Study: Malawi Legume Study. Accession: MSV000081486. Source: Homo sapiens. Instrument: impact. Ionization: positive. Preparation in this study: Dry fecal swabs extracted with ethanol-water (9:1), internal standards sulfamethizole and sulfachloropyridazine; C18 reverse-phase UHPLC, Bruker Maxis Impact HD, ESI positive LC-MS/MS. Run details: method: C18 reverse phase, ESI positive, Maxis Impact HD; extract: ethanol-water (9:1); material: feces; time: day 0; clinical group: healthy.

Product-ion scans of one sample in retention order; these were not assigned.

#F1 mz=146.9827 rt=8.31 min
strong (>30%): 123.9647
medium (5-30%): 87.0188 131.9588 146.9805

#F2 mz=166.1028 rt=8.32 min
strong (>30%): 124.0859
medium (5-30%): 84.0463 105.0327 120.0856 121.0109 124.0604 125.0790 148.0862 149.0242

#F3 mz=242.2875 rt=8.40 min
strong (>30%): 242.2846
medium (5-30%): 85.1050 153.9306 163.0384 163.0656 184.8605 184.8852 185.8842 215.1123
weak (<5%): 90.9764 116.0347 143.9729 160.0769

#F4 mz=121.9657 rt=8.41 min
strong (>30%): 121.9681
medium (5-30%): 80.9268

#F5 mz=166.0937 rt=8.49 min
strong (>30%): 124.0877 166.0957
medium (5-30%): 84.0635 86.8781 109.0748 125.0841
weak (<5%): 107.0610 126.1543

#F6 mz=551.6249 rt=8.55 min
strong (>30%): 120.9879 164.9020 184.0719 189.0721 244.1608 258.9383 267.1838 282.2765 297.3233 298.3532 535.4131 549.3627
medium (5-30%): 141.0341 449.3267

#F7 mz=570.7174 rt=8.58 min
strong (>30%): 570.7177
medium (5-30%): 81.0705 87.0488 151.1513 169.0356 175.1008 185.1262 186.1221 273.1896 336.9252 359.2550 431.2481 439.2828 568.5609

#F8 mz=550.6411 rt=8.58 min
strong (>30%): 146.1091 190.9039 237.1316 255.9783 282.2820 298.3005 298.3467 313.1957 315.1926 450.1971 504.5279 529.4753 547.4979 548.3607

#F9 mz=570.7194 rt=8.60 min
strong (>30%): 570.7202
medium (5-30%): 81.0297 117.0940 186.1190 568.5840
weak (<5%): 175.1329 252.8358 302.2070 311.2978 399.1998 485.0041 567.6981 568.5386 568.8834

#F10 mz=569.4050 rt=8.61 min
strong (>30%): 81.0309 117.0944 186.1226 285.2405 331.2247 339.2917 342.7810 346.7881 352.8068 383.2608 401.7335 485.9631 565.8838 566.5580

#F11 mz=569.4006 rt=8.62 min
strong (>30%): 81.0319 90.9765 117.0951 169.0346 175.1323 215.1429 244.1634 248.1657 300.2867 302.2083 329.2207 339.2982 563.3755 569.3984

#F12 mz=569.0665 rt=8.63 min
strong (>30%): 81.0285 117.0911 186.1226 389.2469 497.3430
medium (5-30%): 215.1445 233.1803 247.8357 274.0044 285.2440 310.3058 325.2025 371.2376 549.2292

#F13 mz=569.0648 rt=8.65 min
strong (>30%): 81.0317 82.0350 117.0911 215.1534 244.1680 247.8302 282.2763 306.2062 389.2245 565.5738 566.5641
medium (5-30%): 240.2759 546.1592 567.3467

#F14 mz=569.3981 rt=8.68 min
strong (>30%): 81.0292 117.0902 184.8957 190.8900 207.1013 282.2833 283.2750 300.3076 310.3100 352.8028 371.2476 566.1689 566.5724 567.3670

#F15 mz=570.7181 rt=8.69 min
strong (>30%): 570.7192
medium (5-30%): 80.9485 115.0809 117.0910 186.1196 247.1589 314.2663 400.7264 438.3014 440.1939 467.8230 485.9840 503.3214 568.5671

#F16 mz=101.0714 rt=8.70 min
strong (>30%): 101.0706
medium (5-30%): 97.0094

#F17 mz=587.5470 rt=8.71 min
strong (>30%): 299.1386 587.5447
medium (5-30%): 265.2771 283.2766 300.1415
weak (<5%): 80.9505 90.9766 146.1110 235.1608 238.1097 253.1345 256.1229 295.9027 424.7267

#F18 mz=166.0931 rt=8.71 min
strong (>30%): 124.0872
medium (5-30%): 85.0289 125.0776 148.0899
weak (<5%): 109.0739 125.1112

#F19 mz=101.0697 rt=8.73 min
strong (>30%): 101.0708
medium (5-30%): 100.1101
weak (<5%): 100.0750

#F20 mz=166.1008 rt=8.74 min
strong (>30%): 124.0878 166.0987
medium (5-30%): 112.0831 125.0696 148.0873
weak (<5%): 81.0390 82.9443 86.0431 97.0527 150.0661

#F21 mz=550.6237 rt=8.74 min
strong (>30%): 550.6279
medium (5-30%): 298.3454
weak (<5%): 183.0571 184.8876 190.9063 204.1684 268.3011 296.2563 296.3294 342.9972 383.0096 418.3388 423.7795 548.3804

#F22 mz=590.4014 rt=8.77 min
strong (>30%): 587.5491 588.5529 590.4026
medium (5-30%): 284.8074
weak (<5%): 90.9757 101.0962 117.0901 247.8024 264.2698 267.1830 352.8026 426.8092 576.5952 587.4669

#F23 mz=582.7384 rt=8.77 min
strong (>30%): 299.1411
medium (5-30%): 81.0310 98.9404 184.8878 195.9849 205.1146 215.1478 222.0881 233.1782 248.1746 257.1276 291.2150 300.1469 579.6521

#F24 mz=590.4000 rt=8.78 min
strong (>30%): 587.5499 588.5504 590.3991
medium (5-30%): 186.1211
weak (<5%): 81.0321 117.0929 184.8904 233.1775 244.1722 273.1870 576.5645 587.4099 588.7631 588.8930

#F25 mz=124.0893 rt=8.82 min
strong (>30%): 124.0869
weak (<5%): 83.0598 97.1250 107.0625

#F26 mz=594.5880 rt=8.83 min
strong (>30%): 236.2383 264.2661 576.5710 590.7383 591.0585 591.4001
medium (5-30%): 184.8890 263.2373 265.2763 282.2773 283.2816 505.6518 570.3973 577.5785

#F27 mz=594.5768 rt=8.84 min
strong (>30%): 236.2349 264.2713 284.8146 576.5747 591.0691 591.3992
medium (5-30%): 245.2231 263.2498 265.2678 558.5585 559.5533 577.5802 590.7370 591.7153

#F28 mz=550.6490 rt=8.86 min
strong (>30%): 298.3485
medium (5-30%): 119.0863 145.0894 164.9216 184.8904 296.3351 305.0087 384.7395 497.3095 543.3801 547.2847 547.3818 548.2507 548.3868

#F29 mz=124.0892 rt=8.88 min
strong (>30%): 124.0874
weak (<5%): 83.0605

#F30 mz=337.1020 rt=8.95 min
strong (>30%): 337.1052
medium (5-30%): 169.0343 174.0718 184.8896 214.0939 308.8988 335.3043
weak (<5%): 147.1140 151.0131 198.1869 207.0180 334.3360 335.1895 335.2202
